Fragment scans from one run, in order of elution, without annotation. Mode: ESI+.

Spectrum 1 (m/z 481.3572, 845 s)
97.087 8
121.100 5
136.110 29
149.116 5
184.088 5
207.192 16
208.209 6
216.924 10
220.202 7
225.109 6
232.204 5
240.230 5
241.130 7
246.186 19
247.190 6
291.149 6
296.235 5
311.245 7
326.253 5
335.245 5
339.153 5
339.242 100
340.244 21
341.258 7
351.244 8
352.291 8
353.254 9
354.247 6
365.244 5
423.131 6
435.377 5
463.367 77
464.373 31
465.380 7
479.450 5
481.362 6

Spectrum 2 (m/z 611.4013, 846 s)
99.083 30
109.074 45
115.105 44
157.102 42
163.021 37
168.104 54
186.098 37
226.951 52
251.037 41
293.179 36
295.241 30
325.022 34
340.240 31
342.193 31
345.192 56
375.241 39
389.203 31
409.291 30
438.282 39
475.296 34
581.309 31
586.050 100
608.738 32
609.100 37
609.159 33
609.190 37
609.412 77
609.883 32

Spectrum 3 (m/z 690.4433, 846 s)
157.118 15
216.919 13
226.948 34
669.453 21
674.705 15
687.459 21
687.520 15
688.113 21
688.451 31
688.779 100

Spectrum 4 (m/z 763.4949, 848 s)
102.123 22
173.087 34
216.922 30
226.948 100
257.079 25
272.099 47
340.159 26
761.512 70
761.760 44

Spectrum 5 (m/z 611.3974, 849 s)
133.091 24
158.962 29
200.950 74
216.918 62
221.132 18
226.947 61
278.963 17
352.904 22
380.250 40
426.301 22
467.311 25
469.955 17
504.314 32
573.623 25
586.066 32
586.717 33
587.380 17
591.410 26
597.392 18
608.481 36
608.906 21
609.152 34
609.340 19
609.410 100

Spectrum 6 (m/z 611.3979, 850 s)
148.934 20
173.148 22
195.111 20
200.947 100
204.062 26
216.918 46
218.915 43
222.121 21
226.947 35
270.991 21
336.922 25
339.241 27
352.226 23
353.208 22
409.258 22
430.310 26
505.334 27
518.357 20
524.324 23
565.559 21
566.561 33
582.881 20
586.054 34
586.403 32
590.719 21
597.870 22
608.905 32
609.148 41
609.395 58
609.482 30
609.649 77
609.739 36

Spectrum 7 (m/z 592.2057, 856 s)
231.037 5
257.088 4
258.077 4
265.049 6
281.037 4
321.029 5
333.038 6
335.051 4
337.063 7
338.077 5
413.172 10
423.156 7
441.168 9
459.176 9
460.176 5
487.190 5
495.211 8
505.199 17
506.202 5
507.206 5
516.185 4
523.213 36
524.215 13
525.209 24
526.206 7
533.190 38
534.192 15
535.187 17
551.206 100
552.207 32
553.204 37
554.210 7
555.238 6
569.211 35
570.215 16
571.215 19

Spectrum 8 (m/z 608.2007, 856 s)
214.013 5
224.018 6
266.024 7
311.085 5
354.039 6
356.120 7
372.144 9
384.103 12
385.110 6
386.117 9
422.163 4
429.169 5
438.153 6
450.160 4
476.141 5
494.153 9
511.176 5
513.218 4
521.189 10
523.194 9
539.213 14
549.188 19
551.194 16
552.214 6
567.198 100
568.206 22
569.193 25
570.208 6
585.211 58
586.216 17
587.203 27
588.206 7
603.223 33
604.226 14
605.221 12
606.477 6

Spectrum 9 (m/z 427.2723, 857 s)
98.130 8
99.089 9
107.081 10
113.104 9
149.088 8
167.103 18
168.114 8
179.122 8
185.117 15
186.085 9
187.204 9
202.809 7
235.171 7
237.163 12
257.075 9
270.173 17
279.165 23
280.155 37
298.164 61
299.176 12
308.947 7
309.181 13
324.336 8
325.177 11
336.229 24
336.324 8
337.210 13
363.276 11
363.333 9
364.215 9
381.283 100
382.244 26
382.275 60
383.350 7
409.287 12
425.211 10

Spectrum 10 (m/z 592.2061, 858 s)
103.119 6
281.039 6
282.013 7
321.037 11
337.070 6
339.060 9
355.076 7
363.074 8
368.089 7
368.152 6
413.167 9
423.149 9
424.152 6
441.170 13
443.162 6
459.177 9
477.204 8
478.198 11
495.220 10
505.202 18
506.199 8
521.196 6
523.208 45
524.211 16
525.206 10
533.188 43
534.196 23
535.192 14
551.204 100
552.208 30
553.197 32
554.203 13
563.367 6
569.211 47
570.219 14
571.218 11

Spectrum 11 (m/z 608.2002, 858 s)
136.061 6
224.015 5
315.025 5
356.111 6
372.147 8
384.112 15
385.108 5
386.129 8
388.131 5
424.106 5
450.155 5
457.167 7
466.144 6
467.162 8
495.173 7
511.171 5
521.201 12
523.188 8
539.208 10
540.216 6
549.188 24
550.189 9
551.193 12
567.197 100
568.205 28
569.194 25
570.198 7
585.213 35
586.212 15
587.200 23
588.211 5
603.219 35
604.229 9
605.221 15
605.434 5
606.477 13

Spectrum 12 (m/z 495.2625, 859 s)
104.108 9
131.087 8
135.076 8
136.040 8
139.085 14
151.085 10
159.082 9
166.053 13
167.049 9
176.068 12
178.039 9
184.070 100
186.142 8
206.108 11
213.111 11
218.160 9
229.155 10
247.100 8
251.180 12
254.159 9
267.075 11
267.162 9
275.103 9
293.109 15
293.179 9
295.197 10
303.184 10
313.265 15
353.254 14
399.787 12
433.214 9
441.802 9
442.240 15
459.261 28
477.270 24
477.373 10

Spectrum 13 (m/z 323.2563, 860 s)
110.057 8
122.971 8
133.117 9
140.034 8
148.856 8
153.930 10
185.036 8
198.039 9
204.016 8
208.119 8
209.141 12
212.878 7
218.867 7
226.117 8
251.141 9
257.139 8
262.711 12
263.028 8
263.206 8
263.711 7
265.074 7
269.209 25
269.710 18
270.206 8
271.220 10
278.218 10
284.103 8
291.731 9
292.238 8
292.738 14
300.740 100
301.164 7
301.242 31
301.751 8
303.170 8
321.296 8

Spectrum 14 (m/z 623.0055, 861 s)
125.988 4
206.970 4
229.923 4
247.928 5
248.914 4
248.982 4
267.936 6
269.936 6
274.927 8
289.939 5
290.919 5
309.956 4
329.956 9
331.952 11
332.948 4
333.952 5
351.956 12
353.946 5
371.968 6
391.978 4
393.967 17
395.968 5
413.975 11
415.972 17
455.983 19
457.981 8
475.991 26
476.994 4
477.990 39
540.003 100
541.004 13
558.013 42
602.032 5

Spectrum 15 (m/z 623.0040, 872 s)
125.990 5
269.934 4
274.927 5
287.946 4
289.940 9
291.935 5
309.951 4
331.953 8
333.949 6
349.961 4
351.959 8
353.954 4
373.963 4
393.969 25
394.972 5
395.967 6
413.976 16
415.974 12
416.958 6
455.985 21
457.981 8
475.994 20
476.997 4
477.988 34
494.001 4
540.005 100
541.012 11
558.017 32
559.022 4

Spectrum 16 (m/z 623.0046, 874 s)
248.977 4
267.937 4
289.941 8
309.942 4
311.943 4
331.951 13
333.949 4
349.962 4
351.960 8
353.948 6
393.970 19
395.969 5
413.976 15
415.972 15
455.984 17
457.983 7
475.994 18
477.988 38
478.986 5
540.005 100
541.010 12
558.015 29

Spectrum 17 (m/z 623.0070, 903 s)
125.989 5
269.935 9
289.942 10
290.927 6
291.935 4
311.945 7
329.958 5
331.952 17
333.948 5
351.957 10
352.949 5
373.962 6
393.968 22
413.977 12
415.972 16
455.986 24
457.987 9
475.992 26
477.989 36
478.985 6
540.006 100
541.007 13
558.015 34
559.027 4

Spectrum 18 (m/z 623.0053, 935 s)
269.934 5
289.941 7
291.940 6
311.944 4
331.952 11
333.947 4
351.959 7
353.955 5
393.971 24
395.965 4
413.976 16
415.971 15
455.987 22
457.986 6
475.994 22
477.988 41
478.990 4
540.005 100
541.009 14
558.017 35
559.017 5

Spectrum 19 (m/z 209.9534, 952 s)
112.954 57
114.092 59
117.066 47
131.927 65
132.087 71
132.904 50
137.960 53
138.121 52
142.077 46
147.119 54
149.930 42
151.106 47
158.933 51
159.108 41
164.076 47
166.948 38
167.153 40
169.124 46
174.969 38
179.119 63
179.910 55
182.905 53
183.149 100
185.925 43
186.976 59
190.932 55
190.988 41
191.009 44
191.072 44
191.917 49
203.939 50
205.922 44
208.129 70

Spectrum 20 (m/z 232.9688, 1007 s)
130.923 46
130.999 5
132.938 32
135.005 6
148.936 29
149.904 7
153.007 6
158.927 16
163.109 6
166.942 100
167.918 12
167.951 11
168.923 12
170.925 7
174.915 8
176.934 17
177.911 17
178.917 5
180.923 15
181.926 5
184.955 49
185.920 5
185.959 8
186.937 10
190.981 6
192.914 6
192.943 7
194.935 50
195.936 11
201.956 6
202.963 8
203.943 9
204.937 15
206.942 6
208.914 8
212.950 25

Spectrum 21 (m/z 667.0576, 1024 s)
477.993 4
540.007 11
622.030 100
623.030 11

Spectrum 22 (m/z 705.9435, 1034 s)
157.127 5
394.017 6
446.753 4
499.784 4
512.651 5
518.901 4
519.941 4
534.212 4
538.001 3
573.526 4
594.012 5
602.027 7
605.233 3
622.026 8
631.265 4
639.966 5
644.010 100
645.019 21
646.047 5
661.086 4
686.028 4

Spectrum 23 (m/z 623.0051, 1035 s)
125.989 4
269.936 6
289.941 10
290.927 4
291.940 5
311.947 5
329.957 4
331.953 11
351.957 11
353.955 5
393.969 24
413.974 15
415.971 15
455.986 19
457.981 7
475.994 26
477.989 43
478.986 5
540.005 100
541.008 11
558.016 33
559.019 5

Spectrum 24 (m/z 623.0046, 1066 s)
269.936 4
287.945 5
289.941 8
290.924 5
311.948 4
329.954 4
331.953 11
351.961 9
353.952 4
393.970 23
413.975 15
415.970 15
455.987 19
457.983 6
475.993 26
477.988 38
478.990 5
540.005 100
541.009 11
558.016 36
559.019 5

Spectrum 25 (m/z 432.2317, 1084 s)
103.124 26
109.039 15
117.066 7
125.067 33
137.070 100
137.094 7
138.074 15
144.085 10
158.981 7
164.108 9
168.949 7
170.010 6
182.125 70
183.123 7
193.144 7
219.143 7
221.161 22
222.147 12
222.168 9
233.054 8
246.893 7
249.158 40
250.155 10
256.942 8
267.169 24
267.232 7
274.701 9
275.165 8
277.984 9
282.872 7
294.215 16
322.107 7
369.190 7
371.132 6
387.199 35
388.197 20

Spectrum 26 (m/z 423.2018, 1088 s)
106.058 100
136.072 33
162.990 58
165.004 35
195.065 37
198.997 33
207.134 38
209.106 43
228.998 40
244.031 33
245.101 40
262.929 35
266.909 36
268.888 59
272.904 47
282.816 36
285.903 35
295.181 61
298.867 35
312.839 43
315.699 37
323.197 55
325.277 39
329.965 35
338.201 38
339.927 39
348.805 58
356.187 38
359.111 40
365.139 54
365.813 52
369.881 41
379.233 33
388.775 33
395.233 45
405.211 95

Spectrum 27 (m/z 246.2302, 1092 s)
98.060 100
107.081 48
135.083 54
137.093 54
144.059 41
170.185 51
170.962 69
218.150 87
228.226 86
229.228 80
230.966 54

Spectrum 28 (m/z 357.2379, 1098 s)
96.080 7
97.088 8
98.094 8
110.094 34
110.121 6
126.116 6
129.947 9
136.065 9
136.109 13
138.125 6
147.002 7
148.037 17
163.011 8
180.166 6
190.038 6
203.129 11
208.206 13
209.133 6
210.217 100
211.221 24
212.073 6
214.124 7
237.139 6
238.188 8
238.226 7
246.188 6
257.059 6
261.236 6
271.876 8
274.901 6
287.160 6
323.149 7
339.227 11
339.258 7
341.206 6
341.244 6

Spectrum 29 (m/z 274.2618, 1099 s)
102.090 12
105.070 8
106.083 53
137.101 15
151.072 10
158.100 9
174.892 7
176.924 10
179.966 12
191.932 8
194.940 7
205.930 7
208.953 8
211.860 9
212.237 9
213.229 8
228.970 9
230.242 14
231.253 8
256.260 100
256.304 10
257.267 19
258.269 11

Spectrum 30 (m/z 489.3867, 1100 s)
117.957 5
157.132 6
160.046 9
166.082 6
171.067 7
175.031 5
185.109 7
189.160 5
201.925 8
203.109 6
229.043 7
241.055 5
257.163 8
268.901 8
269.871 8
273.134 7
290.861 6
303.081 7
324.157 8
328.239 6
349.027 6
366.952 6
367.811 7
387.004 6
391.151 6
392.078 5
414.080 6
414.229 6
420.033 6
426.339 8
434.794 8
440.766 7
444.350 100
445.350 12
445.514 8
446.339 14

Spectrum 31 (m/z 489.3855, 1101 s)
109.096 9
136.057 8
145.072 11
159.960 7
184.908 6
195.970 6
243.139 8
245.142 6
257.030 7
257.106 6
270.071 7
293.041 7
321.138 7
323.940 8
335.137 6
361.067 8
367.897 7
383.183 6
397.037 7
415.112 9
417.978 6
426.333 17
444.348 100
445.359 37
446.352 18
454.833 7
469.755 6
479.236 6

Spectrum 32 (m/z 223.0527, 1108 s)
107.070 11
121.061 11
123.110 11
128.054 11
136.074 10
137.967 8
141.961 10
142.924 10
147.011 11
148.961 9
149.097 11
163.124 9
165.018 13
165.984 14
169.954 8
171.115 9
177.956 7
180.097 12
187.961 7
203.156 13
204.169 12
207.029 100
208.033 24
209.010 24
210.014 8
211.015 14

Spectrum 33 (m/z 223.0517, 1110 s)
97.063 7
110.072 8
119.051 6
123.114 10
124.085 5
131.081 7
138.961 6
143.081 8
168.129 7
169.061 6
191.000 14
198.932 7
206.090 5
207.029 100
208.030 21
209.004 7
221.114 6

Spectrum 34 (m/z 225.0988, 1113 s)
99.967 7
114.955 9
117.935 8
118.943 8
121.098 12
131.084 8
132.951 7
147.008 7
161.094 8
165.021 11
166.961 7
169.036 7
189.119 7
190.995 29
192.001 9
192.981 6
194.999 8
201.966 6
207.029 100
208.031 39
209.012 27
211.009 10
211.991 6

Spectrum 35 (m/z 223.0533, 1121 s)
109.092 6
119.079 8
134.090 7
136.084 6
137.108 7
147.028 8
151.051 12
153.969 9
154.086 8
155.977 10
164.148 7
165.079 8
179.002 7
183.108 8
188.980 7
189.020 18
190.999 99
191.996 24
193.121 6
194.994 10
196.991 6
197.975 11
207.029 100
207.148 13
208.031 32
209.009 95

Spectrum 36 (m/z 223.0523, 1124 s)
97.939 4
109.062 4
133.011 6
144.917 4
150.956 4
151.018 6
151.108 4
155.973 5
156.947 4
158.958 4
162.045 4
169.027 9
179.096 4
180.984 4
183.006 6
191.001 39
193.002 5
194.999 4
200.975 4
207.030 100
208.025 12
209.008 43
210.010 10
211.007 4
216.980 4
218.115 5
220.152 4

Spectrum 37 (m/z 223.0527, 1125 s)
96.931 4
103.056 6
109.082 6
120.053 5
132.956 4
148.957 5
151.021 8
152.067 7
165.092 4
170.954 5
176.987 6
178.997 12
180.960 8
190.999 100
192.003 11
194.977 4
198.952 6
200.123 5
207.031 91
208.033 23
208.065 7
208.971 5
209.010 69
209.942 4
210.010 13
211.001 13
221.076 5

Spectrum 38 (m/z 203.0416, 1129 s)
97.008 7
102.087 6
109.009 8
110.059 4
113.153 3
125.005 13
126.009 8
148.052 3
152.061 7
171.025 3
184.031 15
184.092 4
185.039 76
186.047 100
187.048 17
188.045 7
203.045 3

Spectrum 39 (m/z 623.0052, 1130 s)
269.933 5
274.928 4
288.931 4
289.943 8
290.929 5
291.938 4
292.922 4
309.948 4
329.962 4
331.952 16
333.949 4
351.958 13
352.947 4
353.954 4
373.970 4
391.974 4
393.969 25
411.987 5
413.973 19
415.972 15
416.965 4
455.986 19
457.979 6
475.992 22
477.987 34
478.990 4
540.007 100
541.003 13
558.015 34

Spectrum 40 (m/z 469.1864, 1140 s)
126.088 69
140.859 55
165.126 56
166.045 47
167.925 61
168.104 100
173.076 53
184.860 64
193.030 56
197.070 57
203.094 51
214.094 52
268.150 64
272.149 47
275.153 48
277.170 46
278.166 72
279.121 51
294.194 65
295.163 79
297.327 55
305.716 61
306.058 66
323.164 79
326.973 47
339.235 66
367.336 50
369.123 50
390.369 47
396.212 50
401.219 73
407.247 56
413.206 53
423.196 97
449.414 47

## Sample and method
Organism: Pseudoalteromonas sp.
Mass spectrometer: maXis
Study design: Six Pseudoalteromonas strains from octocorals were genome-sequenced and mined for biosynthetic gene clusters. Crude extracts from monocultures and from antimicrobial interactions with pathogens (S. aureus, E. coli, C. albicans, A. fumigatus) were analysed by LC-MS/MS molecular networking.
Sample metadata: extract: ethyl acetate; medium: M1 agar; strain: CO302Y; treatment: monoculture (no partner)
Data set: Pseudoalteromonas sp. genome mining.
